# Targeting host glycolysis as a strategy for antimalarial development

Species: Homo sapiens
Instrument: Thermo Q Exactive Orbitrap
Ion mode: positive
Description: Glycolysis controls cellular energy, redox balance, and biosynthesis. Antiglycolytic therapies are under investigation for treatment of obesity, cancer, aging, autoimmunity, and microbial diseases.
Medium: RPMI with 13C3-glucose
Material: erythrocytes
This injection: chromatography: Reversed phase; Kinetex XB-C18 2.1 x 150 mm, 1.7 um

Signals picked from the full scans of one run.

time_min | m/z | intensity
0.97 | 337.538 | 1.4e5
0.97 | 246.955 | 1.2e5
0.98 | 142.035 | 2.8e5
0.98 | 250.961 | 2.8e5
0.98 | 91.046 | 2.7e5
0.98 | 91.028 | 2.6e5
0.98 | 71.532 | 2.3e5
0.98 | 137.012 | 2.1e5
0.98 | 184.970 | 2.0e5
0.98 | 162.974 | 2.0e5
0.98 | 256.984 | 2.0e5
0.98 | 149.030 | 2.0e5
0.98 | 221.942 | 1.9e5
0.98 | 98.551 | 1.9e5
0.98 | 161.030 | 1.8e5
0.98 | 186.061 | 1.8e5
0.98 | 116.002 | 1.7e5
0.98 | 244.958 | 1.6e5
0.98 | 264.910 | 1.6e5
0.98 | 92.026 | 1.6e5
0.98 | 221.931 | 1.5e5
0.98 | 114.988 | 1.3e5
0.98 | 177.025 | 1.3e5
0.98 | 172.046 | 1.3e5
0.98 | 115.012 | 1.2e5
0.98 | 129.979 | 1.1e5
0.98 | 239.897 | 1.1e5
0.98 | 108.558 | 1.1e5
0.98 | 186.634 | 8.9e4
0.99 | 77.009 | 3.0e5
0.99 | 68.983 | 2.9e5
0.99 | 192.062 | 2.6e5
0.99 | 257.977 | 2.5e5
0.99 | 74.034 | 2.2e5
0.99 | 267.013 | 2.2e5
0.99 | 234.961 | 2.2e5
0.99 | 84.038 | 2.2e5
0.99 | 174.025 | 2.0e5
0.99 | 286.959 | 1.7e5
0.99 | 160.046 | 1.7e5
0.99 | 249.926 | 1.7e5
0.99 | 225.987 | 1.7e5
0.99 | 102.116 | 1.4e5
0.99 | 89.546 | 1.3e5
0.99 | 202.971 | 1.3e5
0.99 | 101.532 | 1.3e5
0.99 | 198.209 | 1.2e5
0.99 | 170.066 | 1.2e5
0.99 | 95.546 | 1.1e5
0.99 | 398.241 | 9.5e4
0.99 | 88.507 | 7.7e4
1.00 | 112.087 | 2.8e5
1.00 | 85.029 | 1.8e5
1.00 | 159.149 | 1.4e5
1.01 | 96.923 | 2.8e5
1.01 | 213.146 | 2.7e5
1.01 | 217.047 | 2.7e5
1.01 | 80.949 | 2.3e5
1.01 | 201.072 | 1.8e5
1.01 | 245.234 | 1.8e5
1.01 | 213.110 | 1.6e5
1.01 | 215.126 | 1.6e5
1.01 | 204.220 | 1.5e5
1.01 | 319.939 | 1.4e5
1.01 | 185.129 | 1.3e5
1.01 | 199.131 | 1.3e5
1.01 | 266.928 | 1.1e5
1.02 | 248.871 | 2.6e5
1.02 | 232.897 | 2.5e5
1.02 | 386.925 | 2.1e5
1.02 | 334.913 | 1.7e5
1.02 | 216.923 | 1.5e5
1.02 | 291.977 | 1.2e5
1.02 | 250.950 | 1.2e5
1.03 | 103.000 | 2.0e5
1.03 | 402.900 | 1.8e5
1.03 | 454.912 | 1.4e5
1.03 | 470.888 | 1.3e5
1.03 | 250.868 | 1.1e5
1.03 | 177.996 | 1.1e5
1.03 | 538.875 | 1.1e5
1.03 | 234.894 | 9.9e4
1.03 | 265.076 | 9.6e4
1.04 | 236.905 | 2.9e5
1.04 | 264.845 | 2.1e5
1.04 | 220.931 | 1.9e5
1.05 | 628.856 | 3.0e5
1.05 | 476.907 | 2.9e5
1.05 | 544.895 | 2.2e5
1.05 | 185.115 | 2.1e5
1.05 | 129.053 | 2.0e5
1.05 | 612.882 | 1.7e5
1.05 | 848.793 | 1.5e5
1.05 | 764.831 | 1.5e5
1.05 | 374.877 | 1.4e5
1.05 | 510.853 | 1.3e5
1.05 | 170.958 | 1.0e5
1.05 | 452.833 | 8.6e4
1.06 | 712.818 | 2.9e5
1.06 | 660.805 | 2.8e5
1.06 | 728.792 | 2.6e5
1.06 | 152.947 | 2.2e5
1.06 | 696.844 | 2.1e5
1.06 | 780.805 | 1.9e5
1.06 | 796.779 | 1.8e5
1.06 | 111.040 | 1.8e5
1.06 | 322.864 | 1.5e5
1.06 | 864.766 | 1.5e5
1.06 | 309.204 | 9.6e4
1.06 | 238.903 | 9.1e4
1.08 | 592.818 | 3.0e5
1.08 | 388.855 | 2.5e5
1.08 | 96.043 | 2.4e5
1.08 | 744.766 | 2.1e5
1.08 | 676.779 | 1.7e5
1.08 | 472.817 | 1.7e5
1.08 | 608.792 | 1.5e5
1.08 | 540.805 | 1.5e5
1.08 | 165.089 | 1.5e5
1.08 | 187.073 | 1.4e5
1.08 | 812.753 | 1.4e5
1.08 | 458.839 | 1.4e5
1.08 | 138.032 | 1.3e5
1.08 | 151.073 | 1.1e5
1.08 | 880.741 | 9.4e4
1.08 | 526.827 | 8.3e4
1.09 | 169.095 | 3.0e5
1.09 | 173.079 | 2.2e5
1.09 | 336.844 | 1.7e5
1.09 | 188.052 | 1.5e5
1.09 | 255.063 | 1.3e5
1.09 | 266.842 | 1.2e5
1.09 | 207.099 | 1.1e5
1.09 | 298.187 | 9.3e4
1.09 | 193.084 | 8.6e4
1.10 | 808.741 | 1.8e5
1.10 | 185.042 | 1.7e5
1.10 | 231.099 | 1.2e5
1.10 | 181.084 | 1.1e5
1.10 | 672.767 | 1.0e5
1.10 | 209.090 | 9.8e4
1.11 | 634.876 | 2.8e5
1.11 | 732.765 | 2.6e5
1.11 | 724.779 | 2.6e5
1.11 | 313.036 | 2.2e5
1.11 | 792.766 | 2.2e5
1.11 | 800.706 | 2.1e5
1.11 | 708.805 | 2.1e5
1.11 | 740.753 | 2.0e5
1.11 | 674.811 | 2.0e5
1.11 | 690.785 | 1.8e5
1.11 | 758.772 | 1.7e5
1.11 | 774.746 | 1.6e5
1.11 | 742.798 | 1.5e5
1.11 | 776.793 | 1.5e5
1.11 | 842.733 | 1.4e5
1.11 | 66.537 | 1.2e5
1.11 | 396.997 | 9.2e4
1.12 | 360.832 | 2.7e5
1.12 | 854.813 | 2.7e5
1.12 | 209.009 | 2.4e5
1.12 | 344.984 | 2.3e5
1.12 | 253.120 | 2.2e5
1.12 | 594.745 | 2.0e5
1.12 | 736.811 | 1.9e5
1.12 | 135.003 | 1.8e5
1.12 | 359.000 | 1.8e5
1.12 | 150.977 | 1.8e5
1.12 | 249.052 | 1.7e5
1.12 | 181.095 | 1.7e5
1.12 | 126.921 | 1.7e5
1.12 | 804.799 | 1.5e5
1.12 | 444.794 | 1.5e5
1.12 | 312.910 | 1.5e5
1.12 | 171.053 | 1.4e5
1.12 | 664.731 | 1.4e5
1.12 | 68.312 | 1.4e5
1.12 | 229.120 | 1.3e5
1.12 | 439.019 | 1.3e5
1.12 | 201.089 | 1.1e5
1.13 | 303.045 | 2.0e5
1.13 | 183.074 | 1.9e5
1.13 | 152.022 | 1.9e5
1.13 | 137.069 | 1.4e5
1.14 | 217.105 | 2.2e5
1.15 | 369.250 | 2.5e5
1.15 | 171.017 | 1.8e5
1.16 | 81.919 | 2.7e5
1.17 | 127.123 | 2.9e5
1.17 | 297.021 | 2.6e5
1.18 | 139.112 | 2.9e5
1.18 | 115.051 | 2.8e5
1.19 | 128.071 | 2.2e5
1.19 | 124.040 | 2.2e5
1.22 | 437.267 | 2.5e5
1.24 | 454.273 | 1.9e5
1.28 | 293.026 | 2.4e5
1.28 | 355.067 | 2.4e5
1.31 | 277.055 | 2.6e5
1.31 | 194.962 | 2.4e5
